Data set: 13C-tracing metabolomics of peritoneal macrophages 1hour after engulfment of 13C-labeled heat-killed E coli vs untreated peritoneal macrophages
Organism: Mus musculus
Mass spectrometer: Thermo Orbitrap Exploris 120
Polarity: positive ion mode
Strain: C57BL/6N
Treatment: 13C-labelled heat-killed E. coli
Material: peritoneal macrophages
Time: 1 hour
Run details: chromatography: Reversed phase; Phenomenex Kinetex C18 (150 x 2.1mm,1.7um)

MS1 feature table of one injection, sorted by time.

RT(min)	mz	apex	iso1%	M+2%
3.01	113.071	5.8e5	-	-
3.01	101.071	4.0e5	-	-
3.01	163.098	3.7e5	-	-
3.01	226.180	2.4e5	-	-
3.01	151.098	2.1e5	-	-
3.01	122.071	2.1e5	-	-
3.01	228.196	1.3e5	-	-
3.01	99.014	1.0e5	-	-
3.01	115.050	9.3e4	-	-
3.01	142.098	6.9e4	-	-
3.01	160.074	6.9e4	-	-
3.01	96.069	6.6e4	-	-
3.01	165.113	2.3e5	-	-
3.01	167.129	2.2e5	-	-
3.01	155.129	1.7e5	-	-
3.01	196.156	7.1e4	-	-
3.01	540.447	3.5e5	27	-
3.01	192.124	1.7e5	-	-
3.01	178.109	1.2e5	-	-
3.01	545.403	1.1e5	-	-
3.01	447.347	8.9e4	-	-
3.01	233.151	6.7e4	-	-
3.01	188.093	6.6e4	-	-
3.02	385.178	3.6e5	24	-
3.03	496.421	3.5e5	31	-
3.03	501.376	2.1e5	24	-
3.03	453.166	1.1e5	24	-
3.03	99.014	1.2e5	-	-
3.04	452.395	2.9e5	26	-
3.04	457.350	2.8e5	28	-
3.04	100.112	1.1e5	-	-
3.05	89.507	1.3e6	-	-
3.05	413.324	2.8e5	24	-
3.05	408.368	2.4e5	22	-
3.06	393.206	2.2e5	-	-
3.06	415.188	1.4e5	-	-
3.06	774.544	4.6e5	-	-
3.06	174.128	1.2e5	-	-
3.06	369.297	2.6e5	18	-
3.06	364.342	1.8e5	-	-
3.06	244.191	1.1e5	-	-
3.06	226.180	1.1e5	-	-
3.06	408.308	7.0e4	-	-
3.07	228.196	1.7e5	-	-
3.08	99.014	1.1e5	-	-
3.08	90.008	7.2e4	-	-
3.08	795.609	1.8e5	-	-
3.08	796.526	1.6e5	-	-
3.08	697.526	1.5e5	32	-
3.08	876.571	1.0e5	-	-
3.08	833.651	8.1e4	-	-
3.08	136.048	7.6e4	-	-
3.08	714.506	7.1e4	-	-
3.08	753.588	6.5e4	-	-
3.09	810.599	1.6e6	46	-
3.09	90.977	1.2e6	-	-
3.09	768.589	1.0e6	45	12
3.09	768.554	7.8e5	-	-
3.09	790.573	5.9e5	43	25
3.09	816.588	5.0e5	50	-
3.09	835.667	4.6e5	47	15
3.09	740.557	3.5e5	37	-
3.09	86.952	3.4e5	-	-
3.09	140.068	3.4e5	-	-
3.09	742.573	3.1e5	45	-
3.09	726.505	3.1e5	44	-
3.09	850.555	2.7e5	43	-
3.09	828.552	2.6e5	53	18
3.09	796.583	2.5e5	41	-
3.09	766.572	2.3e5	60	-
3.09	818.604	2.3e5	40	-
3.09	834.600	2.0e5	58	-
3.09	752.521	2.0e5	46	-
3.09	854.568	1.9e5	48	-
3.09	836.615	1.8e5	49	-
3.09	89.843	1.8e5	-	-
3.09	87.064	1.6e5	-	-
3.09	770.561	1.4e5	-	-
3.09	778.537	1.3e5	46	-
3.09	802.537	1.3e5	61	-
3.09	798.624	1.1e5	-	-
3.09	714.541	1.1e5	42	-
3.09	754.572	9.8e4	45	-
3.09	504.343	9.6e4	-	-
3.09	700.489	8.5e4	-	-
3.09	84.062	8.2e4	-	-
3.09	711.542	7.9e4	-	-
3.09	858.599	7.7e4	61	-
3.09	89.955	7.4e4	-	-
3.09	90.067	6.4e4	-	-
3.09	506.379	7.0e4	-	-
3.10	368.425	5.5e5	25	-
3.10	484.366	8.7e4	-	-
3.10	111.522	8.7e4	-	-
3.10	797.530	7.9e4	-	-
3.10	582.458	6.8e4	-	-
3.10	438.298	1.2e5	-	-
3.10	486.844	8.2e4	52	-
3.11	706.496	2.4e5	-	-
3.11	126.103	7.8e5	5	-
3.11	128.118	7.5e5	-	-
3.11	124.087	7.4e5	-	-
3.11	110.071	6.6e5	-	-
3.11	87.092	6.1e5	-	-
3.11	153.114	5.9e5	-	-
3.11	111.092	5.5e5	-	-
3.11	97.076	5.4e5	-	-
3.11	112.087	5.1e5	-	-
3.11	151.098	4.2e5	-	-
3.11	101.071	4.0e5	-	-
3.11	163.098	3.9e5	-	-
3.11	165.113	3.5e5	-	-
3.11	167.129	3.4e5	-	-
3.11	155.129	2.4e5	-	-
3.11	169.145	2.0e5	-	-
3.11	179.129	1.8e5	-	-
3.11	161.082	1.8e5	-	-
3.11	194.140	1.8e5	-	-
3.11	152.118	1.7e5	-	-
3.11	180.124	1.3e5	-	-
3.11	137.082	7.3e4	-	-
3.12	464.831	6.7e4	51	-
3.12	90.977	9.2e5	-	-
3.12	682.487	2.3e5	18	-
3.12	726.463	1.6e5	55	-
3.12	76.160	1.2e5	-	-
3.12	701.410	6.8e4	52	-
3.13	202.078	1.1e6	-	-
3.13	90.008	6.5e4	-	-
3.14	686.439	1.1e6	23	-
3.14	75.609	1.1e5	-	-
3.14	540.701	6.7e4	121	-
3.14	663.454	1.5e6	43	-
3.14	539.050	7.3e4	78	-
3.14	73.718	7.1e4	-	-
3.15	707.500	1.3e5	-	-
3.15	709.516	1.7e5	-	-
3.15	736.545	7.0e4	-	-
3.15	202.078	1.1e6	-	-
3.15	526.026	1.2e5	47	-
3.15	777.543	7.5e4	78	-
3.16	165.114	2.4e5	-	-
3.16	793.528	1.2e5	62	-
3.16	708.512	3.0e5	-	-
3.17	90.977	9.2e5	-	-
3.17	755.532	1.4e5	75	-
3.17	812.616	8.8e4	-	-
3.17	758.010	8.5e4	57	-
3.17	511.351	7.9e4	89	-
3.17	99.014	8.8e4	-	-
3.18	733.519	1.9e5	82	-
3.18	735.996	1.2e5	82	-
3.19	88.112	9.5e5	-	-
3.19	87.092	7.2e5	-	-
3.19	111.521	7.2e4	-	-
3.20	711.505	2.9e5	80	-
3.20	713.983	1.8e5	65	-
3.20	99.014	7.1e4	-	-
3.20	686.541	9.8e4	-	-
3.21	125.090	8.1e4	-	-
3.21	689.492	3.9e5	75	-
3.21	691.970	2.5e5	67	-
3.21	694.447	7.9e4	-	-
3.22	471.366	8.3e4	-	-
3.22	124.087	1.2e6	-	-
3.22	110.071	1.1e6	-	-
3.22	128.118	1.0e6	-	-
3.22	126.103	9.5e5	-	-
3.22	87.092	8.5e5	-	-
3.22	628.195	8.2e5	59	36
3.22	101.071	7.8e5	-	-
3.22	97.076	7.2e5	-	-
3.22	153.114	6.1e5	-	-
3.22	112.087	5.7e5	-	-
3.22	101.035	4.1e5	-	-
3.22	633.150	3.8e5	57	38
3.22	129.066	2.2e5	-	-
3.22	131.082	2.0e5	-	-
3.22	115.050	1.5e5	-	-
3.22	101.108	1.2e5	-	-
3.22	142.098	1.2e5	-	-
3.22	115.087	1.1e5	-	-
3.22	164.043	6.4e4	-	-
3.23	667.479	5.3e5	65	-
3.23	669.957	3.6e5	63	-
3.23	642.516	1.4e5	43	-
3.23	672.435	8.0e4	-	-
3.23	90.977	1.0e6	-	-
3.23	88.112	1.0e6	-	-
3.24	194.140	1.8e5	-	-
3.24	97.076	8.0e5	-	-
3.24	111.092	7.1e5	-	-
3.24	645.466	6.4e5	70	-
3.24	151.098	4.6e5	-	-
3.24	167.129	4.3e5	-	-
3.24	163.098	4.2e5	-	-
3.24	647.944	3.9e5	73	-
3.24	165.113	3.6e5	8	-
3.24	155.129	3.5e5	-	-
3.24	99.092	3.4e5	-	-
3.24	138.103	3.1e5	-	-
3.24	149.082	2.4e5	-	-
3.24	113.108	2.4e5	-	-
3.24	140.118	2.3e5	-	-
3.24	161.082	2.2e5	-	-
3.24	152.118	2.0e5	-	-
3.24	192.124	2.0e5	-	-
3.24	179.129	1.9e5	-	-
3.24	598.489	1.8e5	35	-
3.24	177.113	1.8e5	-	-
3.24	181.145	1.8e5	-	-
3.24	175.098	1.5e5	-	-
3.24	206.140	1.5e5	-	-
3.24	114.103	1.4e5	-	-
3.24	150.103	1.4e5	-	-
3.24	196.156	1.4e5	-	-
3.24	109.076	1.2e5	-	-
3.24	180.124	1.2e5	-	-
3.24	166.134	1.0e5	-	-
3.24	650.421	1.0e5	60	-
3.24	148.087	1.0e5	-	-
3.24	142.134	9.4e4	-	-
3.24	137.082	8.9e4	-	-
3.24	188.093	6.9e4	-	-
3.24	233.151	6.8e4	-	-
3.24	220.156	6.6e4	-	-
3.24	176.106	6.6e4	-	-
3.24	183.160	6.4e4	-	-
3.26	554.463	2.3e5	29	-
3.26	559.418	7.2e4	-	-
3.26	623.453	8.7e5	62	-
3.26	625.931	4.8e5	66	-
3.26	554.393	1.9e5	-	-
3.26	628.408	1.1e5	59	-
3.27	101.035	3.8e5	-	-
3.27	95.061	1.4e5	-	-
3.27	107.061	9.5e4	-	-
3.28	510.437	2.4e5	28	-
3.28	515.392	1.4e5	28	-
3.28	601.440	9.5e5	64	-
3.28	603.918	6.2e5	64	-
3.28	606.395	1.3e5	85	-
3.29	553.390	5.8e5	-	-
3.29	151.098	3.3e5	-	-
3.29	531.408	2.5e5	-	-
3.29	136.087	2.4e5	-	-
3.29	139.098	7.9e4	-	-
3.29	124.087	1.1e6	-	-
3.29	99.056	8.3e5	-	-
3.29	113.071	7.4e5	6	-
3.29	122.071	3.3e5	-	-
3.29	149.082	1.6e5	-	-
3.29	103.087	1.1e5	-	-
3.29	96.068	9.3e4	-	-
3.29	471.366	2.0e5	24	-
3.29	466.410	1.9e5	28	-
3.30	579.427	1.1e6	67	-
3.30	581.904	7.4e5	57	-
3.30	584.382	1.7e5	51	-
3.30	427.339	1.9e5	27	-
3.30	422.384	1.6e5	31	-
3.30	175.098	9.0e4	-	-
3.30	90.008	7.1e4	-	-
3.31	226.951	1.2e6	-	-
3.32	557.413	1.2e6	57	-
3.32	559.891	8.2e5	57	-
3.32	687.201	2.2e5	-	-
3.32	562.369	2.0e5	53	-
3.32	812.618	8.6e4	-	-
3.32	383.313	1.6e5	24	-
3.33	110.071	9.0e5	-	-
3.33	101.071	6.4e5	-	-
3.33	153.114	5.5e5	-	-
3.33	123.079	3.0e5	-	-
3.33	140.082	2.9e5	-	-
3.33	378.358	9.5e4	-	-
3.33	684.203	1.3e6	56	40
3.33	535.400	1.1e6	64	-
3.33	537.878	7.2e5	67	-
3.33	540.356	1.4e5	59	-
3.34	89.507	1.3e6	-	-
3.34	175.097	6.4e4	-	-
3.35	167.129	2.5e5	-	-
3.35	165.113	2.4e5	-	-
3.35	513.387	9.0e5	60	-
3.35	750.586	6.8e4	52	-
3.36	90.977	1.1e6	-	-
3.36	515.865	5.8e5	61	-
3.36	518.343	1.4e5	51	-
3.36	99.014	1.1e5	-	-
3.36	217.105	9.9e4	-	-
3.37	226.951	1.2e6	-	-
3.37	724.570	1.0e5	33	-
3.37	688.199	9.2e4	-	-
3.38	491.374	7.1e5	50	-
3.38	493.852	5.4e5	51	-
3.38	496.329	1.2e5	47	-
3.40	471.839	3.6e5	51	-
3.40	469.361	3.6e5	40	-
3.40	474.316	1.0e5	-	-
3.40	99.014	1.2e5	-	-
3.41	284.295	4.3e5	19	-
3.41	547.492	1.5e5	-	-
3.41	97.076	5.8e5	-	-
3.41	169.145	2.3e5	-	-
3.42	449.825	1.6e5	47	-
3.42	876.662	9.3e4	47	-
3.42	452.303	8.4e4	46	-
3.43	310.310	7.6e4	-	-
3.44	124.087	1.5e6	6	-
3.44	99.056	1.3e6	-	-
3.44	126.103	1.2e6	-	-
3.44	128.118	1.2e6	-	-
3.44	110.071	1.1e6	-	-
3.44	113.071	9.8e5	-	-
3.44	101.071	8.2e5	-	-
3.44	111.092	8.2e5	-	-
3.44	101.035	5.7e5	-	-
3.44	123.079	4.4e5	-	-
3.44	122.071	4.4e5	-	-
3.44	163.098	4.3e5	-	-
3.44	140.082	3.8e5	-	-
3.44	169.145	2.5e5	-	-
3.44	149.082	1.8e5	-	-
3.44	96.068	1.1e5	-	-
3.44	70.065	9.9e4	-	-
3.44	119.082	8.1e4	-	-
3.44	148.087	7.8e4	-	-
3.44	546.488	3.9e5	-	-
3.44	179.129	1.7e5	-	-
3.44	177.113	1.2e5	-	-
3.44	832.636	1.2e5	36	-
3.44	178.109	1.1e5	-	-
3.44	175.098	1.1e5	-	-
3.44	176.093	7.7e4	-	-
3.45	150.128	3.6e5	-	-
3.45	226.951	1.3e6	-	-
3.46	99.056	4.9e5	-	-
3.46	90.008	6.5e4	-	-
3.47	90.977	1.1e6	-	-
3.47	111.020	7.3e5	-	-
3.47	99.014	1.2e5	-	-
3.48	326.698	6.8e4	-	-
3.48	124.087	1.2e6	-	-
3.50	175.097	8.4e4	-	-
3.50	554.372	2.6e5	-	-
3.50	99.014	1.2e5	-	-
3.50	615.338	7.4e4	-	-
3.50	561.474	6.6e4	-	-
3.50	675.424	6.5e4	-	-
3.51	140.118	3.1e5	-	-
3.51	125.107	2.0e5	-	-
3.51	700.557	1.6e5	51	18
3.51	670.468	1.1e5	36	-
3.51	517.420	1.0e5	-	-
3.51	560.471	1.6e5	-	-
3.51	517.409	7.8e4	42	-
3.51	306.185	7.1e4	-	-
3.53	553.369	7.4e5	-	-
3.53	516.416	6.4e5	-	-
3.53	163.098	5.7e5	-	-
3.53	167.129	4.7e5	-	-
3.53	165.113	4.3e5	-	-
3.53	169.145	2.9e5	-	-
3.53	179.129	2.6e5	-	-
3.53	161.082	2.4e5	-	-
3.53	194.140	2.3e5	-	-
3.53	177.113	2.1e5	-	-
3.53	192.124	2.0e5	-	-
3.53	190.109	1.9e5	-	-
3.53	656.531	1.7e5	42	-
3.53	178.109	1.7e5	-	-
3.53	206.140	1.6e5	-	-
3.53	305.683	1.5e5	-	-
3.53	180.124	1.4e5	-	-
3.53	175.098	1.4e5	-	-
3.53	167.093	1.3e5	-	-
3.53	204.124	1.2e5	-	-
3.53	202.109	1.1e5	-	-
3.53	148.087	1.1e5	-	-
3.53	193.145	1.0e5	-	-
3.53	233.151	9.6e4	-	-
3.53	164.118	9.3e4	-	-
3.53	188.093	9.1e4	-	-
3.53	210.171	9.0e4	-	-
3.53	222.171	8.1e4	-	-
3.53	220.156	7.9e4	-	-
3.53	221.151	7.6e4	-	-
3.53	219.135	7.1e4	-	-
3.53	165.077	7.1e4	-	-
3.53	183.124	6.6e4	-	-
3.54	124.087	1.3e6	-	-
3.54	97.076	1.1e6	-	-
3.54	140.082	2.8e5	-	-
3.54	149.082	2.3e5	-	-
3.54	326.196	1.6e5	-	-
3.54	120.056	1.2e5	-	-
3.54	138.066	1.1e5	-	-
3.54	555.365	7.7e4	-	-
3.54	99.056	8.6e5	-	-
